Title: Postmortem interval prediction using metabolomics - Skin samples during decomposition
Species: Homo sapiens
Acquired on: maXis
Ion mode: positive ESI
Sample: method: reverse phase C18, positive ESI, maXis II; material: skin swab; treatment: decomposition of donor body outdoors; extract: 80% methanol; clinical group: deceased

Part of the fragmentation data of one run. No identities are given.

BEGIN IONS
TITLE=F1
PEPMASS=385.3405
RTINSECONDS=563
95.0861 67
97.0635 80
203.1818 55
233.2090 52
248.2516 65
261.0234 59
347.3582 53
367.3136 100
383.2612 49
383.3901 52
END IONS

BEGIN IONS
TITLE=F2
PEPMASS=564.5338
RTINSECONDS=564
247.1508 34
263.2291 30
279.2274 27
282.2798 41
283.2760 45
546.4623 43
546.5211 52
561.4352 26
562.4385 42
564.5269 100
END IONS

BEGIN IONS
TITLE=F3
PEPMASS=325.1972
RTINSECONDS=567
193.1555 20
213.0574 16
325.1935 100
END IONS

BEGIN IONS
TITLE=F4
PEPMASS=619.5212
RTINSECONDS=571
227.1665 24
227.1979 65
323.2847 30
337.2576 22
527.4242 22
601.5073 100
602.5118 42
617.4873 25
617.5326 22
619.5137 62
END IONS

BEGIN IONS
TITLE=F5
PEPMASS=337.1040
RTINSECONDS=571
241.2049 5
258.0716 7
303.3131 5
321.3181 7
335.1772 7
337.1026 100
END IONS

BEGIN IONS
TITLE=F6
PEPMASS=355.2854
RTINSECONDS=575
80.0634 100
153.8521 34
153.8679 34
331.1902 57
END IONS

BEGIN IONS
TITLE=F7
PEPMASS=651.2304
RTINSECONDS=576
251.2428 29
337.0504 29
337.1011 100
337.2603 36
339.2569 24
339.2827 41
601.5062 32
617.4543 22
617.5104 33
618.5126 18
END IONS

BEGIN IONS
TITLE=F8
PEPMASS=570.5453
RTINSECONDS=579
211.1131 31
233.1331 24
265.2248 31
266.2822 29
279.2338 52
284.2870 26
534.5015 34
552.5029 37
568.4812 33
570.5464 100
END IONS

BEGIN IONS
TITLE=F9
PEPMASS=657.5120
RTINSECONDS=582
133.1051 80
137.1312 69
182.1585 66
319.1724 75
319.1994 62
323.3080 71
602.4631 75
620.5370 77
654.5814 67
655.4883 100
END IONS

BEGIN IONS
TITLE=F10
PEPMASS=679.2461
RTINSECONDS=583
261.0321 11
337.0632 25
337.1055 82
343.1477 10
365.0697 23
365.1247 100
366.1238 33
367.1415 11
676.5931 10
677.5784 11
END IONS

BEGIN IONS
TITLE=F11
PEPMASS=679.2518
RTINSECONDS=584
164.1565 12
296.1592 9
323.2953 10
337.1020 48
338.1152 25
365.1390 100
366.1051 17
366.1375 31
371.3326 9
675.4965 12
END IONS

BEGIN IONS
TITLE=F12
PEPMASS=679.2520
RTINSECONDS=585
163.1475 10
301.7226 8
337.1004 41
338.1181 11
365.1346 100
366.1024 17
366.1323 9
367.1486 9
676.5179 15
677.5366 9
END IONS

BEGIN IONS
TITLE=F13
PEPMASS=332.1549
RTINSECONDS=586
149.0261 20
149.0610 100
150.0620 34
308.2271 14
315.0975 10
328.7158 7
END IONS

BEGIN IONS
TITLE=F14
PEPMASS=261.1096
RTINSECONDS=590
235.1743 8
261.1100 100
END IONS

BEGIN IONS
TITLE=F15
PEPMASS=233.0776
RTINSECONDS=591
173.3730 5
233.0815 100
END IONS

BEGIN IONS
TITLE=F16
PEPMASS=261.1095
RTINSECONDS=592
260.1097 3
260.1960 6
261.0290 5
261.0620 13
261.1115 100
261.2094 4
END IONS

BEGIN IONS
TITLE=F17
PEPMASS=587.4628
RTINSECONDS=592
189.1185 12
229.1763 5
297.2848 8
318.2434 6
331.1788 7
331.2045 5
567.5270 5
584.4531 5
585.4525 11
587.4615 100
END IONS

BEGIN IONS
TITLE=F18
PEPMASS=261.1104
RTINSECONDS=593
179.0806 4
261.1074 100
END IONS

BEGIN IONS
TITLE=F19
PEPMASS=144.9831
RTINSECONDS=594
103.9488 21
121.9711 100
144.9850 93
END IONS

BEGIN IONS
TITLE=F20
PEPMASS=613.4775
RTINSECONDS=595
202.0531 37
265.2641 56
313.2464 41
335.1697 38
337.1065 100
341.1221 40
407.0814 39
480.8433 31
485.8428 30
547.8154 32
END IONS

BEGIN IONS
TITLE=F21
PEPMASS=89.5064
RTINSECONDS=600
74.8828 7
74.9316 11
77.9954 12
83.9434 6
86.9755 8
87.0041 100
87.9669 7
END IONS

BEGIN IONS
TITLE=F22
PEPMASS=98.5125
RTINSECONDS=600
87.0054 100
88.0095 55
90.9527 27
97.0041 42
END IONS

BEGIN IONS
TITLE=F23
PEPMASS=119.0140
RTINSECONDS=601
83.9453 30
90.8997 100
96.0143 51
97.0019 36
100.9540 40
113.9604 56
114.9741 40
119.0173 79
END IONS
